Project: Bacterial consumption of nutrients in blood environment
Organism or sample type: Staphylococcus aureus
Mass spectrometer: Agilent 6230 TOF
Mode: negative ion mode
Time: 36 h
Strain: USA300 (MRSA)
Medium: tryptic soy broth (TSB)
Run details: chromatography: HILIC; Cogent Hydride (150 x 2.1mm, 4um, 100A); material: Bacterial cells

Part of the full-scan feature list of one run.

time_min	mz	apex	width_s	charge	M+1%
1.51	359.063	4.0e4	6	-	-
1.51	351.093	3.5e4	6	-	-
1.51	385.072	3.3e4	8	-	-
1.51	415.096	2.1e4	15	-	-
1.51	229.039	1.8e4	11	-	-
1.51	297.061	1.7e4	9	-	-
1.51	232.049	1.6e4	5	-	-
1.51	425.149	1.5e4	4	-	-
1.53	132.029	4.4e4	7	-	-
1.53	180.982	4.1e4	4	-	-
1.53	427.065	3.3e4	4	-	-
1.53	138.981	3.0e4	7	-	-
1.53	294.995	3.0e4	7	-	-
1.53	490.166	2.9e4	7	-	-
1.53	553.204	2.6e4	7	-	-
1.53	653.220	2.3e4	9	-	-
1.53	400.091	1.8e4	11	-	-
1.53	380.108	1.4e4	9	-	-
1.53	172.060	1.3e4	4	-	-
1.55	262.060	4.1e4	16	-	-
1.55	194.996	3.8e4	5	-	-
1.55	79.957	3.5e4	10	-	-
1.55	535.191	3.4e4	6	-	-
1.55	398.162	3.0e4	6	-	-
1.55	327.075	3.0e4	8	-	-
1.55	735.283	2.6e4	4	-	-
1.55	466.158	2.5e4	7	-	-
1.55	317.099	2.4e4	8	-	-
1.55	733.289	2.3e4	17	-	-
1.55	207.994	2.3e4	6	-	-
1.55	303.084	2.0e4	7	-	-
1.55	583.200	1.8e4	5	-	-
1.55	152.991	1.3e4	6	-	-
1.56	461.178	4.7e4	5	-	-
1.56	768.345	3.7e4	5	-	-
1.56	379.120	3.7e4	5	-	-
1.56	669.313	2.9e4	5	-	-
1.56	151.006	2.6e4	6	-	-
1.56	474.155	2.5e4	7	-	-
1.56	466.153	2.0e4	10	-	-
1.56	306.081	1.8e4	7	-	-
1.56	546.192	1.6e4	7	-	-
1.56	381.095	1.5e4	6	-	-
1.56	493.170	1.3e4	5	-	-
1.56	331.111	1.2e4	6	-	-
1.58	406.142	5.1e4	5	-	-
1.58	393.140	4.9e4	6	-	-
1.58	566.184	4.8e4	4	-	-
1.58	580.200	4.7e4	5	1	42
1.58	475.188	3.7e4	8	-	-
1.58	110.975	3.5e4	7	-	-
1.58	567.200	2.6e4	7	-	-
1.58	246.063	2.4e4	9	-	-
1.58	185.994	2.1e4	8	-	-
1.58	437.133	2.1e4	4	-	-
1.58	338.976	2.0e4	4	-	-
1.58	606.228	1.8e4	5	-	-
1.58	508.170	1.7e4	6	-	-
1.58	510.179	1.6e4	8	-	-
1.58	122.975	1.6e4	5	-	-
1.60	285.073	4.8e4	8	-	-
1.60	282.080	4.4e4	4	-	-
1.60	136.028	4.3e4	7	-	-
1.60	425.137	3.1e4	4	-	-
1.60	637.221	2.6e4	5	-	-
1.60	366.101	2.2e4	4	-	-
1.60	116.034	2.0e4	9	-	-
1.60	312.157	1.5e4	5	-	-
1.60	553.287	1.5e4	5	-	-
1.60	324.092	1.4e4	9	-	-
1.60	75.009	1.3e4	4	-	-
1.60	651.257	1.1e4	8	-	-
1.61	315.089	3.0e4	7	-	-
1.61	259.990	2.9e4	4	-	-
1.61	237.062	2.7e4	4	-	-
1.61	613.155	2.4e4	8	-	-
1.61	450.145	2.0e4	23	-	-
1.61	288.978	2.0e4	4	-	-
1.61	423.138	1.9e4	7	-	-
1.61	496.163	1.4e4	4	-	-
1.63	185.023	5.1e4	17	-	-
1.63	225.007	4.7e4	10	-	-
1.63	336.992	4.3e4	8	-	-
1.63	367.079	4.1e4	10	-	-
1.63	571.135	4.0e4	9	-	-
1.63	302.036	3.5e4	6	-	-
1.63	542.157	3.4e4	4	-	-
1.63	446.095	3.1e4	6	-	-
1.63	511.155	3.0e4	8	-	-
1.63	551.153	2.9e4	5	-	-
1.63	482.151	2.5e4	7	-	-
1.63	362.028	2.3e4	11	-	-
1.63	543.150	2.2e4	4	-	-
1.63	387.065	2.2e4	5	-	-
1.63	474.130	2.1e4	4	-	-
1.63	195.992	2.0e4	9	-	-
1.63	126.997	1.3e4	14	-	-
1.63	286.069	1.3e4	6	-	-
1.63	140.931	1.3e4	13	-	-
1.65	412.881	4.0e4	6	-	-
1.65	383.066	3.6e4	4	-	-
1.65	282.935	3.3e4	9	-	-
1.65	361.037	3.2e4	4	-	-
1.65	212.910	3.1e4	5	-	-
1.65	574.130	2.4e4	5	-	-
1.65	556.207	2.4e4	4	-	-
1.65	208.952	2.2e4	6	-	-
1.65	304.966	2.2e4	5	-	-
1.65	233.946	1.9e4	5	-	-
1.65	429.082	1.9e4	8	-	-
1.65	510.858	1.4e4	4	-	-
1.65	535.207	1.4e4	4	-	-
1.65	130.956	1.3e4	14	-	-
1.65	450.053	1.2e4	5	-	-
1.65	640.221	1.1e4	7	-	-
1.66	1055.883	5.0e4	20	-	-
1.66	555.177	4.9e4	9	-	-
1.66	225.085	2.7e4	7	-	-
1.66	360.035	2.7e4	7	-	-
1.66	707.264	2.2e4	5	-	-
1.66	1057.882	1.9e4	14	-	-
1.66	314.904	1.8e4	5	-	-
1.66	159.964	1.7e4	8	-	-
1.66	176.934	1.6e4	5	-	-
1.66	1017.972	1.5e4	7	-	-
1.66	180.838	1.2e4	5	-	-
1.66	532.840	1.2e4	4	-	-
1.66	1158.992	9.9e3	9	-	-
1.66	654.235	9.4e3	6	-	-
1.68	572.990	4.2e4	7	-	-
1.68	178.839	3.1e4	8	-	-
1.68	558.974	3.1e4	7	-	-
1.68	380.039	3.0e4	9	-	-
1.68	288.021	2.8e4	7	-	-
1.68	1056.930	1.6e4	7	-	-
1.68	311.060	1.5e4	10	-	-
1.68	692.949	1.3e4	4	-	-
1.68	560.175	1.1e4	6	-	-
1.68	656.952	1.1e4	4	-	-
1.68	154.964	9.9e3	11	-	-
1.70	278.987	3.5e4	7	-	-
1.70	224.027	3.3e4	4	-	-
1.70	363.104	3.3e4	6	-	-
1.70	475.016	2.6e4	8	-	-
1.70	703.228	2.4e4	7	-	-
1.70	497.134	2.3e4	7	-	-
1.70	377.041	2.1e4	8	-	-
1.70	687.190	2.1e4	5	1	51
1.70	460.998	2.1e4	8	-	-
1.70	294.995	1.9e4	8	-	-
1.70	717.241	1.8e4	7	-	-
1.70	278.040	1.4e4	7	-	-
1.70	483.124	1.1e4	4	-	-
1.70	837.397	1.1e4	5	-	-
1.70	282.066	1.1e4	4	-	-
1.70	568.179	1.1e4	8	-	-
1.70	843.251	9.9e3	4	-	-
1.70	577.141	9.3e3	6	-	-
1.71	479.195	4.0e4	11	-	-
1.71	719.082	2.1e4	6	-	-
1.71	394.056	1.8e4	6	-	-
1.71	537.141	1.8e4	12	-	-
1.71	503.168	1.7e4	6	-	-
1.71	481.156	1.4e4	4	-	-
1.71	959.980	1.3e4	25	-	-
1.71	705.066	1.3e4	4	-	-
1.71	635.125	1.1e4	5	-	-
1.71	839.041	1.1e4	4	-	-
1.71	478.073	1.0e4	4	-	-
1.71	159.039	6.6e3	6	-	-
1.73	395.064	2.5e4	5	-	-
1.73	363.024	2.1e4	9	-	-
1.73	621.106	2.1e4	5	-	-
1.73	597.284	1.9e4	7	-	-
1.73	629.158	1.8e4	4	-	-
1.73	381.062	1.8e4	6	-	-
1.73	630.189	1.6e4	6	-	-
1.73	611.226	1.6e4	6	-	-
1.73	567.147	1.4e4	5	-	-
1.73	424.127	1.3e4	4	-	-
1.73	607.095	1.1e4	5	-	-
1.73	352.090	1.1e4	11	-	-
1.73	287.002	8.6e3	6	-	-
1.75	586.234	5.2e4	7	1	33
1.75	231.097	5.1e4	8	-	-
1.75	261.104	3.9e4	6	-	-
1.75	174.074	3.3e4	6	-	-
1.75	153.867	3.3e4	12	-	-
1.75	465.177	3.2e4	8	-	-
1.75	715.279	2.3e4	9	1	34
1.75	155.864	2.3e4	13	-	-
1.75	209.807	2.2e4	10	-	-
1.75	500.125	2.0e4	4	-	-
1.75	439.130	1.9e4	8	-	-
1.75	336.049	1.8e4	12	-	-
1.75	193.067	1.6e4	9	-	-
1.75	466.157	1.5e4	6	-	-
1.75	207.810	1.5e4	10	-	-
1.75	567.225	1.3e4	4	-	-
1.75	403.148	1.3e4	6	-	-
